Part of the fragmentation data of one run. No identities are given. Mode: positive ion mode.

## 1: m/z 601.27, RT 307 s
170.95 [5] 175.09 [5] 194.06 [5] 269.20 [5] 270.98 [20] 313.27 [5] 345.02 [4] 346.03 [5]
382.27 [6] 411.83 [5] 427.30 [5] 458.86 [6] 476.81 [7] 481.77 [5] 488.49 [5] 489.22 [5]
501.05 [6] 510.78 [5] 525.58 [6] 525.89 [6] 528.60 [6] 531.61 [8] 581.26 [4] 598.26 [4]
599.25 [4] 601.03 [5] 601.26 [100] 601.34 [5]

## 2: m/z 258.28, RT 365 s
66.95 [6] 88.83 [5] 107.08 [5] 109.10 [6] 119.08 [7] 122.06 [6] 125.10 [6] 135.05 [6]
143.03 [7] 145.89 [5] 155.11 [9] 162.92 [7] 162.97 [14] 164.00 [9] 165.16 [7] 176.93 [5]
178.91 [6] 179.00 [5] 184.95 [6] 187.00 [6] 220.15 [6] 227.15 [6] 236.95 [8] 256.26 [10]
256.30 [22] 256.60 [5] 258.11 [6] 258.28 [100]

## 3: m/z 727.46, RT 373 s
133.09 [4] 184.08 [4] 185.08 [4] 191.10 [4] 261.98 [3] 275.90 [4] 301.14 [5] 301.17 [5]
357.14 [5] 391.19 [4] 414.86 [4] 436.84 [4] 466.73 [3] 472.15 [3] 544.19 [4] 579.35 [4]
639.08 [4] 639.71 [5] 641.34 [3] 642.36 [3] 646.10 [4] 658.77 [4] 679.97 [5] 681.06 [4]
725.00 [5] 727.32 [3] 727.46 [100] 727.70 [4]

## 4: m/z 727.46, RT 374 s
78.33 [4] 116.00 [3] 216.93 [2] 273.18 [3] 301.14 [2] 310.19 [3] 419.19 [2] 424.89 [3]
435.23 [4] 457.08 [2] 478.84 [3] 515.76 [3] 524.85 [3] 536.09 [2] 554.25 [3] 568.25 [3]
595.50 [3] 603.36 [2] 606.77 [3] 628.81 [2] 641.33 [3] 647.07 [3] 649.90 [3] 668.57 [3]
725.12 [3] 727.46 [100] 727.65 [2] 727.70 [2]

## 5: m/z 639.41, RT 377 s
158.96 [2] 165.02 [3] 184.07 [2] 200.10 [3] 201.07 [3] 215.09 [3] 223.10 [3] 260.12 [2]
288.91 [3] 289.94 [2] 296.20 [3] 312.64 [2] 317.22 [2] 414.80 [2] 435.01 [3] 443.87 [3]
491.12 [3] 491.70 [3] 524.85 [2] 553.29 [3] 554.30 [3] 573.86 [3] 583.21 [3] 595.13 [3]
607.89 [3] 634.22 [2] 637.41 [3] 639.41 [100]

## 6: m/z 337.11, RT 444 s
57.00 [6] 91.06 [7] 133.03 [7] 166.99 [7] 182.15 [6] 194.12 [6] 214.93 [9] 215.91 [6]
224.18 [8] 229.11 [8] 293.91 [6] 295.62 [6] 298.86 [9] 304.52 [6] 313.21 [8] 321.32 [10]
333.99 [7] 335.11 [9] 335.19 [6] 335.22 [8] 335.26 [7] 337.10 [100] 337.20 [7] 337.23 [17]
337.29 [9]

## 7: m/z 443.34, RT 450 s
304.14 [9] 304.89 [9] 304.95 [7] 327.30 [8] 364.45 [10] 375.29 [10] 399.25 [7] 401.34 [8]
409.24 [10] 441.19 [6] 441.27 [9] 441.33 [7] 443.34 [100]

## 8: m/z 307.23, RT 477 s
138.93 [3] 145.08 [3] 149.65 [6] 177.09 [3] 191.16 [4] 197.02 [3] 243.00 [3] 285.20 [3]
305.12 [3] 305.16 [12] 305.20 [3] 305.24 [3] 305.31 [4] 307.15 [5] 307.22 [100]

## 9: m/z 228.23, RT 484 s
58.26 [5] 81.33 [4] 90.98 [4] 92.71 [5] 100.93 [5] 105.93 [4] 109.79 [5] 117.94 [5]
128.89 [5] 128.95 [10] 141.00 [4] 144.00 [5] 145.93 [4] 158.96 [5] 163.94 [11] 173.03 [6]
174.04 [7] 175.05 [8] 180.43 [4] 181.94 [4] 185.92 [5] 186.95 [9] 189.51 [6] 205.94 [4]
210.22 [5] 212.65 [6] 221.15 [5] 228.23 [100]

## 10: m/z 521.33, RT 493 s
107.09 [17] 226.95 [24] 263.11 [16] 271.32 [17] 275.17 [19] 340.88 [16] 350.16 [22] 410.13 [17]
482.94 [16] 510.00 [19] 518.32 [20] 518.85 [17] 519.26 [11] 519.35 [19] 519.82 [17] 521.32 [100]

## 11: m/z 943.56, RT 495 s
77.43 [5] 218.67 [5] 226.95 [10] 295.08 [6] 337.17 [6] 363.08 [6] 461.11 [5] 477.14 [5]
547.39 [5] 575.26 [12] 657.35 [12] 670.74 [5] 703.36 [6] 729.36 [13] 730.37 [8] 732.38 [5]
771.41 [6] 784.49 [6] 785.42 [11] 826.79 [5] 827.47 [8] 828.53 [5] 857.74 [5] 869.48 [8]
870.48 [11] 917.84 [5] 926.57 [5] 943.56 [100]

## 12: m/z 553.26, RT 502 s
77.37 [5] 133.09 [6] 135.00 [5] 143.00 [5] 158.96 [5] 205.12 [6] 225.11 [5] 226.95 [6]
354.34 [5] 371.23 [5] 389.84 [5] 404.91 [6] 419.18 [5] 420.19 [13] 464.53 [7] 465.26 [5]
493.91 [5] 496.26 [7] 507.18 [5] 511.16 [6] 511.97 [7] 524.85 [8] 551.34 [6] 553.26 [100]
553.33 [11] 553.39 [9]

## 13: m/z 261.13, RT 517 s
123.12 [12] 128.95 [8] 149.07 [11] 172.12 [10] 195.09 [8] 198.09 [11] 214.90 [8] 224.08 [13]
237.90 [7] 243.18 [9] 258.28 [7] 259.03 [10] 259.08 [9] 259.12 [7] 259.15 [19] 259.28 [9]
261.13 [100] 261.17 [10]

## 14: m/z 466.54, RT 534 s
106.96 [3] 125.20 [3] 135.05 [3] 187.05 [3] 242.31 [3] 255.97 [3] 262.93 [3] 265.96 [5]
296.55 [4] 313.14 [3] 327.93 [3] 330.18 [3] 353.28 [3] 397.04 [4] 408.25 [3] 411.01 [3]
420.74 [4] 423.00 [4] 430.30 [3] 447.83 [3] 463.26 [4] 463.30 [3] 463.78 [7] 464.42 [3]
464.81 [3] 466.32 [4] 466.53 [100] 466.82 [4]

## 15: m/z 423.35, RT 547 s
141.51 [4] 157.10 [6] 159.32 [4] 175.53 [5] 199.18 [5] 227.95 [4] 288.92 [6] 310.87 [4]
315.19 [4] 336.34 [5] 337.11 [4] 345.32 [5] 371.27 [4] 379.22 [5] 385.22 [4] 386.19 [4]
392.48 [5] 421.18 [4] 421.24 [3] 423.19 [4] 423.35 [100] 423.72 [5]

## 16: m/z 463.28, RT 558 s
103.56 [12] 135.05 [11] 210.07 [12] 210.22 [12] 219.10 [11] 219.17 [10] 226.95 [12] 231.93 [12]
268.14 [17] 278.97 [10] 281.11 [13] 305.26 [14] 307.29 [13] 327.94 [14] 365.15 [15] 378.21 [10]
379.22 [10] 385.23 [14] 386.23 [9] 387.05 [15] 431.78 [10] 452.10 [10] 459.70 [11] 461.30 [15]
463.28 [100]

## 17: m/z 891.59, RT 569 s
158.96 [7] 226.95 [6] 232.41 [7] 239.24 [9] 252.08 [6] 313.58 [6] 351.95 [6] 353.15 [11]
362.93 [6] 374.99 [6] 381.43 [9] 408.21 [29] 409.22 [7] 410.22 [6] 411.20 [6] 430.91 [6]
441.30 [6] 455.15 [8] 463.27 [7] 465.28 [100] 466.28 [39] 466.53 [11] 467.28 [19] 567.89 [6]
624.84 [6] 692.89 [6] 862.96 [7] 891.52 [6]

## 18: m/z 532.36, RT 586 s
133.80 [7] 145.08 [8] 158.97 [11] 194.94 [6] 226.95 [16] 276.16 [7] 319.79 [6] 330.84 [6]
376.68 [8] 394.88 [6] 395.22 [7] 417.03 [7] 447.12 [7] 453.80 [7] 466.23 [6] 470.38 [6]
489.81 [9] 495.84 [7] 510.34 [9] 521.85 [8] 522.37 [7] 527.46 [8] 529.38 [7] 529.88 [7]
530.52 [13] 531.97 [6] 532.29 [7] 532.36 [100]

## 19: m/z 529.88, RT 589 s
158.96 [81] 210.11 [84] 216.92 [65] 224.94 [82] 242.87 [81] 342.20 [84] 350.80 [67] 465.22 [49]
493.30 [77] 495.85 [100] 521.38 [84] 524.86 [63] 527.39 [61] 529.67 [65]

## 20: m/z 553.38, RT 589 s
57.44 [6] 128.26 [9] 210.12 [8] 224.11 [8] 235.13 [6] 243.17 [7] 254.15 [7] 277.94 [7]
282.33 [7] 344.23 [6] 350.37 [7] 352.18 [7] 369.67 [6] 413.88 [7] 443.26 [7] 455.32 [7]
464.26 [7] 468.97 [6] 486.85 [7] 509.57 [6] 542.87 [7] 550.63 [16] 551.27 [12] 551.35 [16]
551.44 [7] 551.63 [9] 553.38 [100] 553.77 [8]

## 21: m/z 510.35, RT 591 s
177.12 [8] 183.14 [6] 210.08 [9] 226.95 [12] 254.15 [12] 256.27 [7] 257.26 [6] 261.18 [7]
268.58 [8] 276.15 [7] 316.80 [7] 328.04 [7] 341.35 [7] 407.72 [8] 413.20 [8] 423.72 [7]
439.14 [8] 441.28 [8] 444.81 [8] 499.35 [15] 499.86 [15] 501.88 [7] 507.30 [10] 507.82 [7]
508.36 [10] 508.55 [39] 510.34 [100] 510.56 [21]

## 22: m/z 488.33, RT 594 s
156.15 [7] 188.61 [7] 226.96 [8] 254.15 [7] 254.64 [9] 276.15 [8] 294.21 [7] 336.26 [7]
351.20 [7] 351.70 [10] 352.19 [9] 359.31 [8] 378.83 [7] 420.18 [7] 439.84 [7] 441.97 [7]
445.89 [9] 449.07 [9] 465.21 [9] 476.21 [7] 477.84 [7] 485.28 [9] 485.35 [8] 485.79 [7]
486.11 [8] 486.26 [7] 486.35 [8] 488.33 [100]

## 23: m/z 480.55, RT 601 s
164.03 [5] 206.16 [4] 210.00 [4] 228.27 [4] 242.28 [3] 288.92 [4] 370.08 [6] 397.17 [4]
434.82 [5] 444.79 [7] 445.30 [6] 466.94 [4] 476.53 [4] 477.29 [4] 478.34 [4] 480.55 [100]
480.78 [4]

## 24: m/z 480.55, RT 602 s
193.09 [5] 258.28 [4] 270.30 [4] 331.21 [3] 419.32 [3] 435.95 [5] 440.85 [5] 444.30 [5]
463.32 [4] 465.21 [4] 477.20 [3] 477.31 [3] 478.05 [3] 478.55 [4] 480.55 [100]

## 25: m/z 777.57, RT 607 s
158.97 [11] 179.17 [9] 226.95 [28] 297.90 [9] 301.18 [12] 305.17 [13] 307.39 [9] 308.80 [11]
308.90 [12] 311.26 [10] 371.82 [10] 418.86 [18] 419.77 [9] 461.25 [8] 498.91 [8] 499.89 [9]
503.86 [8] 508.54 [8] 510.35 [8] 511.29 [11] 550.50 [9] 572.10 [8] 712.42 [9] 745.35 [9]
757.79 [8] 774.88 [8] 775.87 [9] 777.57 [100]

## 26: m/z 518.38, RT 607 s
116.05 [18] 163.82 [20] 198.95 [23] 209.62 [22] 247.86 [17] 249.07 [20] 270.32 [24] 305.13 [35]
339.42 [25] 345.79 [23] 352.90 [22] 361.20 [100] 362.19 [54] 407.15 [23] 417.25 [43] 418.25 [27]
430.46 [17] 430.90 [22] 432.25 [26] 433.79 [18] 451.38 [49] 452.38 [25] 467.85 [19] 473.32 [94]
474.33 [33] 501.38 [17] 515.36 [21] 518.31 [19]

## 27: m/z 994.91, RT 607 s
226.95 [14] 320.86 [7] 329.72 [9] 337.10 [7] 362.93 [8] 385.19 [8] 404.92 [8] 408.82 [7]
453.36 [7] 463.22 [7] 473.33 [7] 495.87 [7] 509.03 [10] 518.38 [13] 518.83 [9] 520.58 [8]
522.60 [100] 523.60 [24] 524.61 [10] 554.93 [8] 566.89 [7] 602.19 [7] 634.85 [7] 659.35 [7]
743.21 [8] 932.77 [9] 945.24 [7] 994.90 [8]

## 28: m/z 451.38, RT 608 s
148.08 [5] 158.97 [3] 177.01 [4] 184.89 [3] 234.89 [4] 254.22 [5] 285.21 [4] 302.21 [4]
315.86 [5] 381.30 [4] 384.19 [3] 394.22 [3] 413.27 [10] 419.26 [4] 448.43 [3] 449.19 [4]
449.29 [3] 449.37 [6] 451.21 [3] 451.30 [4] 451.37 [100] 451.46 [4] 451.54 [3]

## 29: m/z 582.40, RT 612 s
214.16 [3] 226.95 [8] 242.93 [3] 245.11 [3] 288.95 [3] 302.21 [3] 333.24 [4] 341.16 [3]
343.13 [3] 355.85 [3] 362.92 [6] 385.23 [3] 433.05 [3] 444.85 [5] 446.86 [3] 447.92 [5]
456.23 [3] 485.79 [3] 493.54 [3] 499.21 [3] 504.37 [3] 536.57 [5] 563.42 [3] 579.90 [3]
580.43 [5] 580.65 [3] 582.26 [3] 582.40 [100]

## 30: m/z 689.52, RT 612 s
94.08 [9] 129.99 [10] 158.96 [9] 162.94 [8] 168.04 [9] 200.95 [9] 216.93 [8] 226.95 [37]
245.04 [8] 283.94 [10] 297.82 [10] 337.86 [8] 346.86 [8] 350.80 [9] 373.23 [9] 378.90 [12]
396.20 [8] 420.88 [8] 430.91 [8] 447.97 [9] 466.89 [8] 474.91 [8] 476.88 [9] 507.16 [9]
556.76 [10] 671.94 [8] 687.38 [8] 689.51 [100]

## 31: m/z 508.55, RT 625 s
123.12 [6] 166.09 [6] 210.62 [6] 226.95 [6] 256.27 [16] 257.25 [5] 258.28 [12] 284.30 [11]
284.35 [9] 306.90 [10] 310.90 [6] 312.14 [5] 346.80 [8] 352.89 [5] 371.16 [7] 397.36 [6]
442.15 [6] 470.32 [6] 505.37 [6] 506.55 [7] 508.32 [8] 508.55 [100]

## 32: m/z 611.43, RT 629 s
149.08 [6] 151.00 [4] 158.96 [4] 173.99 [5] 200.95 [7] 201.01 [4] 216.93 [5] 226.96 [9]
295.82 [4] 296.51 [5] 298.92 [6] 378.82 [5] 416.78 [4] 446.89 [4] 456.84 [4] 460.92 [4]
472.89 [4] 492.28 [5] 545.12 [5] 563.09 [5] 566.33 [4] 589.73 [5] 594.82 [4] 609.43 [5]
609.67 [9] 611.42 [100] 611.51 [8] 611.56 [5]

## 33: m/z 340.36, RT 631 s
127.62 [5] 177.66 [9] 184.89 [10] 198.97 [7] 204.02 [5] 259.17 [6] 262.19 [6] 268.12 [5]
333.58 [5] 338.34 [19] 340.18 [7] 340.36 [100] 340.69 [8]

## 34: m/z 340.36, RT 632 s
70.37 [4] 103.28 [5] 122.52 [4] 161.94 [4] 239.64 [4] 249.30 [6] 270.10 [7] 297.02 [4]
303.31 [5] 338.11 [4] 338.34 [5] 340.18 [14] 340.36 [100]

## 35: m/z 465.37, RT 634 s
158.96 [5] 167.03 [3] 221.11 [3] 226.95 [4] 228.78 [4] 229.22 [3] 245.97 [2] 252.88 [3]
284.83 [3] 311.22 [3] 329.26 [3] 330.47 [3] 353.80 [3] 359.23 [4] 364.40 [3] 365.24 [3]
376.79 [3] 383.18 [3] 391.18 [3] 419.33 [3] 421.35 [3] 430.77 [2] 430.91 [3] 432.27 [3]
463.29 [5] 463.79 [4] 465.28 [3] 465.37 [100]

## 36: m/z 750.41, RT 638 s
158.96 [5] 226.95 [13] 251.17 [3] 362.92 [3] 365.14 [3] 413.26 [3] 447.90 [5] 480.78 [3]
487.18 [3] 489.16 [3] 490.18 [3] 552.09 [4] 693.35 [7] 694.35 [5] 695.36 [3] 697.37 [3]
709.19 [3] 709.38 [100] 709.50 [4] 710.38 [54] 711.38 [58] 712.38 [31] 713.39 [8] 727.35 [3]
746.84 [4] 748.84 [3] 750.41 [5] 750.50 [3]

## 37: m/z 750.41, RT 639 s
135.00 [2] 158.96 [4] 226.95 [7] 249.11 [2] 272.87 [2] 284.81 [2] 331.14 [2] 353.93 [2]
414.77 [2] 430.92 [2] 447.90 [2] 449.35 [2] 494.57 [3] 564.90 [2] 571.24 [2] 693.34 [4]
694.35 [3] 695.34 [5] 697.05 [2] 709.38 [100] 710.38 [39] 711.38 [51] 712.38 [27] 713.38 [3]
746.84 [2] 748.52 [2] 750.40 [3] 750.50 [2]

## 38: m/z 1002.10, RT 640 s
158.97 [9] 226.95 [23] 239.07 [10] 242.93 [10] 263.13 [11] 292.96 [8] 320.86 [9] 388.86 [15]
430.91 [17] 456.84 [12] 458.84 [11] 481.55 [10] 494.56 [100] 494.71 [8] 495.57 [32] 496.57 [12]
522.58 [13] 540.89 [9] 628.13 [8] 634.87 [8] 697.83 [8] 728.78 [9] 754.11 [9] 787.93 [9]
830.90 [10] 924.74 [10] 935.23 [8] 979.88 [10]

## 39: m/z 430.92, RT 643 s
96.33 [6] 158.97 [33] 184.89 [7] 226.95 [100] 252.87 [5] 294.95 [7] 298.29 [7] 311.31 [6]
312.30 [6] 325.26 [7] 344.67 [6] 362.92 [14] 365.13 [6] 428.24 [9] 428.30 [6] 428.75 [7]
429.18 [4] 429.27 [6] 429.31 [12] 431.19 [14]

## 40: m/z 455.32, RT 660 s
135.05 [6] 180.34 [6] 184.89 [6] 185.89 [6] 214.48 [10] 216.92 [8] 219.21 [7] 252.88 [6]
269.87 [6] 289.24 [6] 294.94 [6] 301.17 [6] 315.16 [6] 317.16 [8] 385.23 [6] 387.13 [6]
408.98 [7] 413.25 [8] 414.31 [6] 452.31 [7] 452.51 [13] 452.82 [9] 453.20 [6] 453.30 [7]
453.53 [8] 453.78 [6] 455.31 [100] 455.51 [7]

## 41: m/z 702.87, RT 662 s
90.98 [11] 91.71 [10] 127.02 [10] 158.96 [68] 226.95 [98] 288.10 [10] 289.10 [16] 345.16 [16]
361.14 [13] 362.14 [11] 362.93 [49] 396.84 [9] 401.23 [16] 430.91 [100] 431.91 [12] 432.85 [12]
432.92 [9] 498.90 [33] 536.78 [10] 566.89 [10] 567.90 [14] 633.39 [10] 666.40 [10] 669.49 [11]
669.95 [9] 699.50 [14] 699.99 [11] 700.53 [19]

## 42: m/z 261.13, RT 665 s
90.07 [10] 180.03 [7] 180.99 [8] 192.87 [8] 237.37 [9] 258.23 [9] 259.07 [9] 259.11 [5]
259.28 [7] 261.02 [8] 261.13 [100]

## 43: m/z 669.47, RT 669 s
107.97 [4] 129.99 [3] 158.96 [5] 173.15 [3] 186.13 [3] 190.07 [3] 226.95 [15] 242.93 [3]
250.12 [3] 284.28 [4] 294.94 [4] 311.29 [7] 318.32 [3] 362.93 [15] 372.24 [3] 401.95 [3]
417.29 [4] 430.91 [12] 495.44 [3] 498.90 [8] 499.95 [3] 599.39 [3] 634.88 [3] 666.98 [5]
667.11 [3] 667.40 [5] 667.48 [3] 669.47 [100]

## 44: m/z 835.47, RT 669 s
46.81 [7] 158.96 [13] 226.95 [100] 235.13 [8] 252.97 [8] 267.26 [9] 277.18 [9] 294.94 [12]
345.23 [9] 362.92 [25] 430.92 [20] 432.87 [8] 486.79 [8] 498.30 [8] 498.90 [11] 566.89 [52]
584.25 [9] 629.11 [8] 634.87 [14] 639.84 [8] 702.86 [23] 771.48 [9] 802.05 [9] 832.49 [9]
833.62 [8] 833.68 [8] 835.45 [27] 835.75 [8]

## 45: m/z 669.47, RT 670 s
158.96 [4] 214.16 [3] 226.95 [13] 227.16 [3] 231.17 [2] 258.20 [4] 294.94 [3] 305.19 [3]
333.95 [3] 362.92 [11] 363.93 [7] 364.94 [3] 369.18 [3] 388.79 [3] 399.20 [3] 406.23 [3]
430.92 [8] 472.94 [3] 498.91 [10] 501.92 [3] 624.79 [3] 639.40 [3] 658.98 [3] 664.70 [3]
667.49 [3] 667.62 [3] 669.34 [3] 669.47 [100]

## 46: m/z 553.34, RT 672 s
216.93 [2] 227.17 [3] 254.29 [2] 278.14 [2] 279.98 [2] 284.30 [3] 343.43 [2] 384.62 [3]
441.22 [14] 456.32 [2] 464.52 [3] 492.29 [2] 492.56 [2] 493.55 [3] 497.28 [100] 498.28 [19]
499.28 [7] 499.83 [2] 506.55 [2] 534.54 [3] 538.30 [3] 550.63 [6] 550.72 [3] 551.36 [6]
551.63 [3] 552.96 [2] 553.38 [4] 553.46 [8]

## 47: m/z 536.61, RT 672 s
108.08 [6] 130.12 [6] 137.12 [6] 265.97 [6] 268.31 [8] 284.29 [7] 284.33 [6] 302.18 [7]
318.80 [8] 336.92 [6] 371.17 [7] 401.95 [6] 404.90 [6] 439.51 [5] 454.50 [6] 465.78 [6]
467.81 [6] 469.99 [7] 471.80 [6] 473.24 [6] 492.54 [8] 520.58 [6] 529.85 [6] 533.34 [8]
534.35 [7] 536.32 [10] 536.50 [6] 536.61 [100]

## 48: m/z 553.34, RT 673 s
185.91 [6] 215.26 [6] 224.11 [9] 254.29 [6] 283.02 [6] 285.42 [6] 441.22 [14] 442.23 [15]
464.52 [7] 478.77 [5] 493.57 [6] 497.28 [100] 498.28 [27] 499.28 [12] 508.54 [7] 509.57 [6]
513.28 [6] 517.51 [5] 519.51 [6] 534.53 [9] 538.30 [6] 539.42 [6] 550.63 [18] 551.36 [23]
551.63 [6] 553.27 [6] 553.37 [20] 553.46 [29]

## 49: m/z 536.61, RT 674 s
200.95 [6] 209.13 [6] 214.86 [8] 226.96 [6] 235.27 [8] 250.18 [7] 265.96 [6] 283.32 [5]
333.96 [6] 372.25 [8] 394.90 [6] 399.19 [6] 402.21 [6] 446.91 [8] 447.77 [6] 453.79 [8]
470.81 [9] 479.61 [6] 493.56 [7] 498.04 [8] 520.58 [6] 533.22 [6] 533.43 [7] 533.58 [10]
534.55 [8] 536.33 [7] 536.47 [6] 536.61 [100]

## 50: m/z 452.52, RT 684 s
125.09 [3] 134.93 [3] 157.08 [3] 167.04 [5] 218.92 [3] 226.96 [4] 229.16 [2] 242.30 [4]
252.89 [3] 254.71 [3] 259.04 [3] 260.03 [3] 283.32 [4] 290.81 [3] 331.20 [3] 364.93 [2]
385.21 [3] 387.18 [3] 415.01 [3] 449.24 [3] 450.25 [3] 450.36 [8] 450.46 [2] 452.30 [4]
452.52 [100] 452.68 [2] 452.83 [7]

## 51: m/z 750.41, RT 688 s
122.10 [8] 124.09 [9] 158.96 [8] 223.10 [8] 226.95 [26] 300.90 [7] 313.28 [9] 358.21 [8]
363.92 [8] 441.15 [9] 447.89 [8] 455.27 [7] 457.83 [8] 473.90 [10] 494.57 [24] 544.29 [10]
610.82 [10] 634.89 [8] 678.44 [8] 706.58 [8] 709.38 [100] 709.54 [9] 710.38 [32] 711.38 [39]
712.38 [23] 713.40 [10] 746.86 [11] 747.85 [12]

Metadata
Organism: Cyanobacteria
Acquired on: maXis
Preparation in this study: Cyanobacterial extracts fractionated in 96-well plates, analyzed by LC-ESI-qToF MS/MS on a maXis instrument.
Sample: method: LC-ESI-qToF MS/MS, maXis
Title: Cyanobacteria
